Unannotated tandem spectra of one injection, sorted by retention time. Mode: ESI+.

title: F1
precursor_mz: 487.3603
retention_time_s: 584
data:
  144.866: 4
  146.914: 7
  146.994: 5
  148.996: 4
  160.922: 5
  162.992: 5
  166.984: 5
  210.032: 4
  216.956: 4
  228.890: 4
  231.797: 5
  269.902: 5
  274.818: 5
  287.941: 6
  297.016: 6
  310.115: 6
  313.963: 6
  367.330: 6
  376.138: 4
  382.075: 4
  423.888: 5
  487.361: 100

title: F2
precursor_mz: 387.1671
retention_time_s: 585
data:
  148.979: 9
  149.969: 9
  162.124: 10
  172.123: 9
  173.008: 9
  196.925: 8
  212.226: 7
  223.054: 8
  225.049: 8
  257.090: 8
  272.870: 10
  294.305: 10
  303.174: 10
  338.377: 26
  339.386: 8
  340.375: 8
  350.375: 9
  350.734: 8
  368.385: 18
  369.383: 18
  369.421: 7
  385.287: 100

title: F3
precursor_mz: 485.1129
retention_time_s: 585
data:
  145.885: 63
  172.126: 59
  177.970: 62
  205.085: 83
  206.882: 61
  225.056: 100
  226.023: 59
  226.934: 54
  233.150: 54
  235.871: 65
  245.860: 63
  253.877: 79
  262.926: 66
  277.221: 57
  284.049: 63
  317.805: 66
  327.283: 62
  332.833: 87
  353.133: 59
  407.147: 70
  483.256: 63
  485.106: 67

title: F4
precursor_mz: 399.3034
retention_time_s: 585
data:
  145.010: 86
  147.072: 51
  148.977: 54
  152.978: 75
  160.980: 59
  161.001: 71
  169.923: 75
  181.190: 55
  183.796: 63
  185.015: 49
  186.050: 79
  191.147: 58
  197.991: 66
  205.218: 80
  209.151: 55
  268.160: 54
  282.322: 50
  287.088: 79
  301.145: 100
  335.214: 66
  363.203: 57
  384.287: 59

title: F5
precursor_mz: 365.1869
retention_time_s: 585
data:
  153.045: 38
  155.015: 37
  157.034: 36
  158.996: 26
  165.039: 30
  170.994: 27
  173.012: 37
  174.991: 27
  179.050: 37
  184.988: 41
  189.005: 46
  199.005: 25
  201.026: 25
  207.084: 26
  279.105: 73
  281.119: 61
  283.129: 70
  299.131: 100
  300.150: 43
  301.144: 71
  315.157: 26
  319.164: 58

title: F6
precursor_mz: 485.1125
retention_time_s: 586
data:
  164.880: 23
  190.911: 19
  224.058: 18
  226.077: 20
  235.884: 18
  245.049: 21
  255.073: 20
  257.276: 19
  273.951: 17
  276.962: 21
  284.136: 18
  293.294: 21
  300.074: 24
  301.064: 25
  301.966: 22
  313.146: 19
  382.049: 20
  384.069: 17
  399.035: 26
  413.278: 21
  461.438: 18
  485.106: 100

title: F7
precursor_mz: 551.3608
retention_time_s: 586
data:
  153.003: 29
  155.990: 37
  159.984: 43
  170.002: 96
  173.996: 44
  184.016: 40
  186.024: 18
  188.015: 100
  198.034: 56
  202.027: 87
  212.053: 26
  216.045: 19
  279.135: 18
  280.118: 33
  282.128: 40
  283.128: 54
  284.139: 24
  301.145: 28
  302.148: 27
  316.161: 23
  319.160: 29
  551.353: 19

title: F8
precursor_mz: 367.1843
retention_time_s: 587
data:
  148.985: 26
  152.995: 33
  155.017: 31
  173.998: 27
  174.992: 43
  187.015: 27
  189.007: 26
  282.130: 31
  283.137: 64
  284.137: 44
  285.136: 83
  287.126: 27
  301.143: 100
  303.141: 30
  305.143: 35
  315.163: 28
  319.149: 61
  319.168: 46
  321.155: 30
  324.324: 37
  333.167: 30
  337.173: 32

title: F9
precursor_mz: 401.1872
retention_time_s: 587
data:
  145.995: 7
  157.060: 7
  170.010: 7
  172.034: 7
  189.039: 8
  190.856: 9
  195.057: 7
  202.938: 7
  219.049: 6
  254.043: 8
  262.942: 7
  283.259: 26
  300.147: 7
  311.291: 11
  315.167: 7
  330.779: 8
  334.146: 7
  336.119: 10
  360.132: 8
  387.242: 7
  399.305: 100
  399.368: 9

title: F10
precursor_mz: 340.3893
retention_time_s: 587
data:
  144.999: 5
  162.911: 5
  170.015: 5
  172.868: 5
  173.997: 6
  174.985: 5
  178.919: 5
  183.987: 7
  188.015: 5
  192.120: 5
  196.081: 5
  197.968: 5
  215.907: 5
  219.105: 6
  228.901: 5
  236.003: 6
  241.834: 6
  294.089: 7
  300.071: 5
  309.196: 7
  319.242: 5
  340.391: 100

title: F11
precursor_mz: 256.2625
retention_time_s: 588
data:
  145.995: 4
  152.037: 5
  152.142: 3
  158.157: 5
  163.883: 4
  166.164: 4
  171.995: 3
  172.169: 6
  173.049: 3
  176.878: 3
  176.987: 4
  186.181: 3
  189.011: 3
  200.204: 11
  205.102: 3
  208.020: 3
  215.232: 4
  223.088: 3
  226.058: 3
  232.044: 3
  241.974: 4
  256.261: 100

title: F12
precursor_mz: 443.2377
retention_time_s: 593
data:
  146.972: 43
  148.989: 54
  158.961: 40
  167.109: 34
  183.102: 49
  184.023: 32
  186.999: 83
  191.972: 54
  199.068: 39
  206.098: 32
  213.027: 33
  226.066: 34
  237.013: 31
  240.910: 45
  254.090: 32
  255.107: 45
  311.324: 34
  331.111: 91
  335.808: 39
  341.279: 33
  419.274: 34
  443.239: 100

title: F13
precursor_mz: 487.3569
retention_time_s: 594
data:
  149.020: 8
  180.991: 7
  187.990: 10
  205.007: 7
  213.014: 7
  226.060: 13
  226.903: 7
  241.010: 7
  254.908: 6
  291.835: 8
  313.095: 7
  324.783: 8
  325.202: 7
  338.795: 7
  347.000: 6
  369.828: 7
  383.801: 7
  391.882: 8
  398.486: 7
  422.809: 7
  458.209: 13
  487.363: 100

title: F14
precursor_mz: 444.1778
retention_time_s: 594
data:
  145.966: 45
  155.969: 33
  157.972: 29
  158.977: 32
  160.992: 52
  168.058: 29
  185.995: 29
  188.012: 37
  191.974: 100
  195.954: 30
  204.011: 31
  205.990: 31
  206.992: 33
  212.058: 31
  216.015: 38
  223.992: 38
  235.109: 30
  254.095: 72
  304.171: 32
  331.123: 90
  332.116: 33
  347.351: 32

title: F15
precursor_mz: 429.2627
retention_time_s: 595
data:
  147.956: 26
  158.007: 24
  168.014: 24
  168.993: 22
  171.004: 40
  188.022: 31
  189.020: 56
  212.042: 22
  220.868: 24
  274.316: 22
  275.156: 32
  301.139: 38
  303.360: 24
  311.293: 100
  315.146: 32
  317.147: 30
  325.139: 23
  346.155: 28
  347.152: 22
  371.208: 21
  427.308: 30
  429.259: 21

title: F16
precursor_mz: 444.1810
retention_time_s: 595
data:
  145.969: 100
  160.968: 29
  173.012: 32
  173.993: 38
  175.012: 32
  175.976: 36
  177.993: 25
  186.001: 34
  188.983: 38
  191.977: 46
  192.025: 30
  197.039: 27
  198.034: 49
  202.021: 25
  209.995: 31
  213.889: 28
  234.034: 52
  254.096: 64
  262.013: 36
  279.156: 37
  330.100: 33
  337.241: 25

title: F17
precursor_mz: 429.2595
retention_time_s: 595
data:
  163.012: 55
  164.127: 48
  167.105: 68
  170.103: 59
  185.017: 47
  189.020: 100
  202.047: 75
  203.051: 56
  203.134: 48
  236.876: 52
  240.973: 47
  297.050: 48
  301.143: 72
  301.171: 65
  307.820: 51
  311.294: 71
  317.128: 53
  346.157: 56
  371.155: 52
  386.160: 55
  425.432: 48
  427.269: 49

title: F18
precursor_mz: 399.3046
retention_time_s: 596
data:
  146.989: 8
  164.035: 6
  165.090: 6
  167.015: 7
  172.007: 6
  178.890: 6
  183.033: 7
  187.027: 6
  189.049: 6
  196.126: 6
  197.880: 10
  203.039: 13
  212.880: 7
  232.916: 6
  249.107: 8
  282.353: 7
  283.261: 12
  283.282: 9
  296.308: 6
  311.299: 9
  327.184: 6
  399.309: 100

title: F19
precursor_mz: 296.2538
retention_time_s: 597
data:
  144.961: 5
  144.998: 8
  147.121: 9
  148.131: 7
  153.113: 5
  169.882: 7
  173.062: 5
  173.874: 12
  177.051: 6
  183.138: 6
  187.131: 6
  190.084: 5
  190.869: 5
  201.867: 5
  209.996: 6
  213.024: 7
  215.894: 7
  216.888: 6
  218.870: 6
  256.264: 100
  257.258: 16
  258.299: 5

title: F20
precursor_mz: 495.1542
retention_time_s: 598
data:
  149.024: 21
  150.971: 10
  154.121: 9
  155.016: 8
  184.945: 15
  198.041: 10
  216.057: 12
  217.045: 20
  228.073: 10
  231.059: 17
  238.933: 9
  245.798: 9
  251.863: 8
  253.028: 10
  303.081: 10
  318.790: 8
  318.831: 11
  347.074: 8
  388.197: 8
  414.182: 9
  493.316: 100
  493.449: 9

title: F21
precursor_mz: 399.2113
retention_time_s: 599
data:
  149.024: 11
  154.020: 11
  155.018: 13
  157.066: 16
  159.000: 19
  161.101: 12
  173.014: 13
  174.006: 19
  184.036: 11
  195.018: 11
  207.800: 13
  214.260: 16
  220.953: 12
  223.863: 15
  239.056: 12
  249.092: 12
  267.107: 12
  283.262: 13
  287.088: 100
  288.087: 35
  318.141: 16
  399.207: 25

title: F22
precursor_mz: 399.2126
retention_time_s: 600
data:
  149.028: 7
  150.968: 7
  157.082: 8
  161.099: 7
  169.011: 13
  171.002: 14
  174.023: 9
  184.076: 7
  211.059: 8
  227.168: 8
  243.853: 8
  256.024: 7
  267.888: 7
  279.127: 11
  287.086: 100
  288.078: 9
  309.047: 7
  311.303: 10
  318.854: 7
  360.153: 7
  383.462: 10
  399.213: 34

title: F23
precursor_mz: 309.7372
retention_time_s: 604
data:
  146.015: 8
  147.073: 12
  149.095: 9
  153.131: 8
  156.010: 6
  161.096: 100
  161.129: 8
  162.102: 14
  173.012: 7
  177.056: 15
  186.016: 8
  198.182: 6
  200.032: 6
  206.084: 7
  210.070: 6
  215.051: 6
  221.152: 9
  254.039: 6
  261.057: 7
  266.115: 6
  268.260: 6
  275.211: 8

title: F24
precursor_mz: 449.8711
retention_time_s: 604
data:
  145.995: 7
  161.060: 17
  168.016: 7
  171.017: 5
  240.073: 7
  277.979: 6
  296.169: 6
  308.241: 11
  308.734: 24
  308.779: 6
  309.236: 100
  309.737: 48
  310.036: 6
  318.246: 6
  325.257: 23
  326.247: 6
  336.197: 7
  339.212: 10
  341.191: 8
  354.222: 12
  355.212: 6
  440.135: 5

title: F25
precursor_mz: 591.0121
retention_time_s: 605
data:
  158.997: 5
  161.068: 8
  169.007: 5
  170.011: 6
  220.879: 5
  243.077: 5
  282.285: 12
  304.259: 12
  308.237: 8
  308.258: 6
  308.735: 18
  309.235: 100
  309.737: 52
  310.245: 12
  325.250: 18
  325.746: 8
  338.190: 7
  339.218: 5
  341.209: 5
  449.869: 9
  450.373: 7
  514.281: 10

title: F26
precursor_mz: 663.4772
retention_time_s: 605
data:
  146.014: 13
  153.997: 25
  156.012: 16
  157.987: 11
  170.013: 14
  174.003: 12
  188.021: 18
  335.194: 23
  336.197: 75
  338.195: 27
  352.218: 12
  353.215: 47
  354.206: 100
  355.214: 29
  355.261: 15
  368.228: 41
  381.202: 29
  381.252: 12
  382.202: 91
  383.206: 13
  383.232: 15
  385.246: 14

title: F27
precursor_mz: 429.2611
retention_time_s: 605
data:
  155.006: 16
  157.017: 19
  167.104: 35
  171.010: 17
  173.025: 21
  187.026: 17
  189.019: 100
  193.023: 26
  198.052: 15
  205.034: 17
  226.945: 20
  254.051: 17
  263.157: 16
  301.144: 60
  301.183: 20
  307.173: 16
  311.293: 37
  311.319: 32
  315.125: 36
  317.136: 20
  427.257: 36
  429.258: 46

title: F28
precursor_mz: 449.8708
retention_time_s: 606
data:
  146.000: 15
  161.061: 55
  161.109: 19
  168.010: 17
  186.095: 14
  190.003: 18
  193.013: 14
  195.007: 16
  199.191: 15
  217.009: 14
  221.031: 14
  241.056: 13
  269.065: 14
  295.993: 30
  308.240: 21
  309.238: 100
  309.730: 47
  317.246: 14
  325.250: 14
  325.751: 24
  351.182: 14
  426.128: 16

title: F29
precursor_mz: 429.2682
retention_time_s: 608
data:
  145.084: 20
  161.063: 32
  165.013: 18
  167.103: 59
  173.013: 34
  180.882: 18
  180.936: 23
  182.992: 18
  185.152: 20
  186.000: 29
  189.015: 65
  198.032: 21
  203.118: 19
  273.959: 19
  301.135: 46
  311.294: 100
  315.126: 26
  316.123: 42
  317.135: 56
  346.850: 18
  347.184: 17
  427.224: 29

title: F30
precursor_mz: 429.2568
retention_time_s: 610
data:
  145.966: 38
  147.002: 23
  155.986: 47
  167.100: 28
  169.016: 24
  173.013: 41
  189.016: 100
  190.030: 32
  208.889: 22
  240.058: 25
  240.081: 47
  253.065: 20
  292.854: 25
  301.139: 22
  310.152: 20
  311.303: 69
  312.298: 39
  315.109: 41
  316.111: 27
  317.129: 42
  347.177: 21
  427.245: 31

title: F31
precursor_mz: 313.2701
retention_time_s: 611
data:
  158.189: 3
  161.100: 41
  161.171: 3
  162.095: 4
  168.870: 3
  169.107: 3
  178.082: 4
  190.843: 3
  198.040: 3
  200.885: 3
  204.026: 2
  208.891: 4
  225.056: 3
  250.915: 3
  270.280: 100
  271.282: 19
  272.133: 3
  272.285: 6
  279.998: 4
  289.004: 3
  302.296: 5
  302.357: 3

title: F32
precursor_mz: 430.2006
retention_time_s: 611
data:
  145.967: 45
  145.987: 24
  155.987: 23
  160.956: 19
  170.003: 24
  171.007: 18
  171.025: 25
  182.027: 31
  184.027: 20
  189.013: 33
  202.030: 40
  205.056: 17
  311.290: 100
  312.722: 18
  315.135: 23
  316.129: 22
  318.146: 18
  332.172: 21
  346.175: 20
  387.319: 19
  411.330: 18
  428.253: 20

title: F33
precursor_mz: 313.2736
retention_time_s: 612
data:
  145.103: 6
  146.978: 5
  147.122: 8
  156.145: 6
  159.852: 6
  161.098: 68
  162.098: 8
  163.061: 8
  176.027: 8
  193.015: 6
  198.081: 6
  203.909: 9
  208.913: 11
  212.892: 10
  222.158: 7
  227.938: 6
  235.194: 6
  256.259: 6
  267.892: 5
  270.279: 100
  271.277: 29
  292.028: 6

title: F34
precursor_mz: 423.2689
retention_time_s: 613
data:
  146.978: 8
  149.021: 16
  153.017: 16
  159.985: 7
  172.008: 9
  173.016: 8
  181.015: 100
  184.032: 19
  186.018: 13
  188.027: 8
  196.018: 7
  198.011: 10
  281.140: 8
  335.206: 7
  352.203: 12
  352.240: 8
  353.208: 13
  354.206: 36
  354.244: 9
  355.209: 7
  366.222: 7
  369.228: 8

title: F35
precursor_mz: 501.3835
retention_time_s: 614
data:
  148.984: 7
  149.023: 6
  149.163: 8
  153.025: 5
  155.003: 6
  167.029: 7
  168.890: 6
  172.038: 7
  174.003: 5
  178.938: 5
  198.919: 7
  201.932: 5
  217.012: 6
  218.989: 6
  245.092: 5
  281.122: 7
  285.929: 6
  338.755: 7
  360.254: 6
  361.219: 7
  381.817: 6
  501.378: 100

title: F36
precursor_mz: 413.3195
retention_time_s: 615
data:
  150.991: 7
  158.984: 7
  159.003: 7
  159.988: 7
  171.076: 9
  182.043: 7
  184.030: 16
  205.075: 9
  212.053: 7
  217.853: 7
  227.080: 8
  244.074: 7
  269.088: 8
  299.113: 9
  308.176: 7
  353.232: 15
  353.266: 9
  354.241: 9
  372.174: 33
  372.218: 11
  385.169: 7
  413.318: 100

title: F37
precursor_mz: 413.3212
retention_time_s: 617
data:
  152.003: 32
  170.016: 52
  194.019: 32
  198.052: 36
  201.021: 34
  205.195: 35
  238.059: 32
  264.075: 34
  265.100: 32
  271.072: 32
  287.894: 45
  297.272: 45
  332.174: 32
  333.218: 52
  334.208: 38
  335.204: 58
  353.206: 60
  366.405: 37
  372.173: 100
  373.169: 83
  374.181: 36
  389.224: 38

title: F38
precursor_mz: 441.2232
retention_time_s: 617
data:
  149.025: 22
  152.040: 11
  154.025: 10
  163.076: 39
  169.028: 11
  170.996: 10
  181.081: 100
  182.083: 14
  188.152: 10
  189.017: 27
  197.036: 9
  237.147: 11
  289.141: 13
  301.142: 29
  329.099: 79
  330.100: 22
  331.070: 9
  331.112: 9
  351.172: 9
  439.248: 13
  439.337: 11
  441.219: 89

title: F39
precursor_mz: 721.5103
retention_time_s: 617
data:
  153.005: 7
  163.108: 7
  167.952: 7
  178.057: 7
  184.066: 12
  251.058: 7
  251.086: 8
  272.294: 7
  301.148: 13
  309.728: 7
  316.229: 7
  318.237: 21
  319.137: 7
  319.237: 9
  351.156: 12
  427.242: 75
  427.288: 30
  428.243: 12
  441.266: 7
  603.819: 9
  615.063: 7
  721.510: 100

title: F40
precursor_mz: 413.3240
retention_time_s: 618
data:
  173.080: 5
  173.997: 7
  198.047: 9
  213.032: 4
  252.088: 4
  254.110: 5
  260.056: 5
  281.058: 7
  335.209: 8
  352.157: 4
  353.217: 11
  366.405: 9
  366.444: 5
  371.180: 5
  371.228: 5
  372.181: 19
  373.172: 4
  375.166: 6
  378.397: 5
  396.425: 10
  403.202: 8
  413.319: 100

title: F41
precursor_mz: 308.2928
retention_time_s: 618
data:
  145.079: 12
  146.022: 10
  146.074: 14
  150.030: 9
  161.099: 100
  163.153: 12
  164.872: 9
  165.892: 13
  168.995: 10
  171.997: 13
  177.161: 12
  181.016: 11
  200.865: 10
  208.874: 10
  218.207: 10
  225.875: 9
  229.075: 10
  232.929: 9
  234.032: 9
  266.290: 11
  270.275: 37
  270.322: 14

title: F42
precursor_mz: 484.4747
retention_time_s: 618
data:
  172.113: 7
  173.990: 7
  177.057: 8
  190.069: 11
  227.200: 16
  227.793: 7
  228.231: 100
  228.277: 14
  231.888: 8
  246.249: 8
  255.253: 8
  256.264: 46
  257.267: 11
  283.265: 78
  284.264: 44
  285.309: 9
  296.124: 8
  299.847: 8
  304.262: 7
  362.259: 8
  411.324: 8
  484.467: 54

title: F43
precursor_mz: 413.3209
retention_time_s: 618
data:
  155.004: 5
  188.023: 7
  198.023: 5
  211.994: 6
  221.023: 5
  228.988: 5
  270.028: 6
  304.124: 5
  316.963: 6
  334.194: 5
  351.202: 5
  352.384: 7
  353.262: 5
  366.397: 15
  366.429: 9
  371.168: 8
  372.173: 9
  373.178: 9
  378.408: 10
  396.414: 16
  411.363: 6
  413.319: 100

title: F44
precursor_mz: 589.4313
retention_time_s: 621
data:
  172.116: 2
  173.040: 2
  180.980: 2
  188.203: 2
  204.073: 2
  232.999: 2
  272.035: 2
  280.816: 2
  289.051: 2
  309.105: 2
  310.793: 2
  344.373: 2
  363.250: 2
  364.024: 2
  369.002: 2
  386.087: 2
  414.859: 3
  443.181: 2
  472.816: 2
  479.312: 2
  530.865: 2
  589.426: 100

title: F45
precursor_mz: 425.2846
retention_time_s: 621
data:
  157.996: 9
  166.017: 9
  167.104: 41
  167.134: 9
  170.016: 10
  172.003: 12
  184.011: 16
  188.020: 9
  189.025: 18
  200.022: 9
  206.927: 8
  217.048: 10
  223.056: 8
  231.029: 9
  233.793: 9
  257.892: 8
  259.025: 9
  281.151: 12
  301.138: 27
  315.125: 23
  333.187: 11
  425.290: 100

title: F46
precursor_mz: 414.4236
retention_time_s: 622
data:
  145.962: 23
  161.129: 28
  170.006: 52
  173.040: 35
  184.020: 22
  198.050: 25
  209.100: 28
  211.134: 25
  212.010: 27
  213.023: 28
  231.025: 24
  235.108: 24
  242.071: 23
  255.870: 23
  283.258: 28
  352.217: 27
  366.414: 74
  367.248: 23
  372.176: 31
  372.219: 24
  378.404: 26
  396.427: 100

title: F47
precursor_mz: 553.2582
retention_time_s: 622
data:
  148.992: 7
  166.982: 7
  172.013: 7
  185.967: 7
  190.999: 8
  226.935: 7
  229.030: 7
  270.275: 23
  293.008: 7
  327.351: 7
  327.855: 9
  338.771: 7
  344.826: 7
  360.911: 9
  403.997: 7
  419.194: 7
  429.766: 8
  550.635: 12
  551.301: 7
  551.354: 12
  551.634: 13
  553.250: 100

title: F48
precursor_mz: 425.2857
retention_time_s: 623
data:
  149.026: 10
  150.031: 6
  153.016: 4
  157.017: 5
  167.103: 32
  171.010: 6
  186.022: 8
  189.016: 25
  197.024: 4
  202.040: 8
  203.128: 6
  204.021: 4
  222.963: 4
  269.228: 5
  281.134: 5
  301.137: 15
  315.120: 100
  315.189: 7
  316.117: 4
  317.124: 6
  418.775: 5
  425.289: 55

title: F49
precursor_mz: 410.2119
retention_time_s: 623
data:
  149.022: 72
  154.974: 47
  155.988: 61
  187.032: 44
  193.064: 39
  197.022: 43
  212.041: 40
  220.065: 39
  238.062: 38
  252.086: 73
  269.079: 100
  307.132: 43
  333.147: 40
  335.165: 68
  336.208: 43
  337.190: 56
  353.184: 51
  353.217: 95
  355.186: 61
  356.188: 40
  368.210: 41
  371.174: 57

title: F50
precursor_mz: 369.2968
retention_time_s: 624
data:
  147.084: 1
  155.018: 1
  158.091: 2
  161.006: 1
  173.094: 1
  174.000: 1
  226.054: 1
  228.026: 1
  228.174: 2
  259.057: 1
  282.276: 2
  323.266: 1
  324.321: 2
  325.317: 1
  325.352: 1
  336.200: 1
  342.202: 1
  346.172: 1
  353.187: 1
  355.190: 2
  367.293: 1
  369.296: 100

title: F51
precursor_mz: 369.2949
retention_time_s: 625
data:
  156.039: 2
  163.003: 2
  193.065: 2
  200.866: 2
  201.923: 3
  202.025: 2
  211.874: 2
  236.152: 2
  257.816: 2
  271.053: 2
  279.145: 2
  294.835: 2
  296.896: 2
  299.072: 2
  301.084: 2
  324.344: 5
  332.231: 3
  336.212: 2
  339.196: 2
  339.221: 2
  355.206: 2
  369.297: 100

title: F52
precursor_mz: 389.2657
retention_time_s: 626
data:
  149.023: 100
  150.040: 16
  156.020: 10
  161.101: 14
  167.034: 10
  170.031: 11
  172.121: 11
  173.130: 13
  187.038: 19
  188.044: 10
  191.058: 9
  224.071: 10
  242.980: 10
  246.857: 10
  251.038: 11
  259.073: 8
  260.987: 8
  279.075: 9
  314.171: 12
  325.332: 10
  340.817: 9
  347.058: 8

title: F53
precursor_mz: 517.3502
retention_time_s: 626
data:
  147.111: 91
  149.072: 67
  164.034: 59
  173.125: 59
  178.073: 67
  209.073: 62
  211.820: 67
  233.197: 62
  272.064: 71
  272.809: 61
  279.230: 59
  286.063: 80
  303.142: 61
  352.742: 60
  357.374: 68
  370.885: 62
  396.049: 60
  441.903: 66
  444.367: 100
  468.227: 60
  482.275: 60
  515.386: 95

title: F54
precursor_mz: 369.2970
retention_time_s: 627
data:
  155.879: 9
  158.098: 16
  158.993: 12
  162.851: 9
  169.016: 9
  173.015: 9
  181.876: 8
  200.881: 14
  201.869: 17
  227.071: 8
  236.126: 11
  244.051: 9
  258.159: 11
  268.272: 17
  274.259: 9
  283.263: 12
  290.041: 10
  310.310: 12
  324.323: 28
  324.354: 18
  333.166: 11
  369.296: 100

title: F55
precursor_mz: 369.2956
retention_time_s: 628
data:
  146.001: 8
  152.969: 7
  152.990: 11
  153.077: 8
  156.067: 9
  157.017: 10
  157.037: 9
  161.011: 8
  165.993: 7
  171.001: 8
  186.060: 7
  202.037: 6
  218.869: 8
  226.962: 7
  235.023: 6
  264.070: 7
  296.335: 9
  298.941: 7
  324.321: 29
  325.314: 13
  358.209: 8
  369.299: 100

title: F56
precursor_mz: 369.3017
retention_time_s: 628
data:
  147.011: 4
  155.002: 7
  158.082: 4
  158.094: 4
  161.138: 4
  168.940: 3
  171.027: 4
  181.114: 3
  186.998: 4
  195.032: 3
  196.170: 3
  202.883: 5
  219.873: 4
  220.107: 3
  238.249: 3
  266.984: 3
  274.813: 4
  324.327: 41
  325.327: 4
  325.346: 5
  339.336: 4
  369.297: 100

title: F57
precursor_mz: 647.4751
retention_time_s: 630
data:
  151.005: 4
  151.146: 5
  184.072: 7
  188.875: 4
  212.050: 4
  222.817: 4
  231.863: 5
  249.193: 5
  261.163: 4
  280.258: 5
  296.112: 4
  354.888: 4
  360.138: 5
  386.881: 4
  417.115: 4
  424.762: 4
  428.913: 5
  431.736: 4
  461.052: 4
  530.162: 4
  554.914: 4
  647.468: 100

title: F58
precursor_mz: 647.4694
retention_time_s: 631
data:
  145.965: 6
  155.069: 14
  174.996: 6
  213.231: 6
  214.937: 6
  224.173: 9
  282.122: 6
  296.740: 9
  299.106: 6
  299.826: 7
  328.263: 10
  333.199: 7
  338.217: 6
  348.257: 6
  421.349: 6
  484.967: 7
  498.470: 7
  512.617: 6
  517.510: 9
  519.911: 8
  642.147: 9
  647.476: 100

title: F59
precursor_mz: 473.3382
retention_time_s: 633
data:
  158.993: 2
  168.881: 3
  172.116: 23
  301.339: 3
  351.813: 2
  425.231: 2
  471.104: 3
  471.372: 8
  473.344: 100

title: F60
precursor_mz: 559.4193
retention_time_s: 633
data:
  153.954: 9
  164.014: 8
  166.006: 8
  192.068: 8
  202.011: 8
  209.197: 9
  218.885: 10
  220.021: 10
  220.906: 11
  237.964: 8
  261.024: 8
  282.290: 15
  311.957: 11
  313.904: 11
  315.019: 9
  339.360: 11
  342.108: 9
  363.831: 9
  375.919: 9
  420.002: 9
  557.348: 12
  559.419: 100

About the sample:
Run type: medium control
Extract: acetonitrile
Medium: 10% cheese curd agar
Method: Bruker compact qTOF, 90% methanol
Title: 20200311 Pseudomonas psychrophila sp JB418 MS2
Tags: Pseudomonas psychrophila
Repository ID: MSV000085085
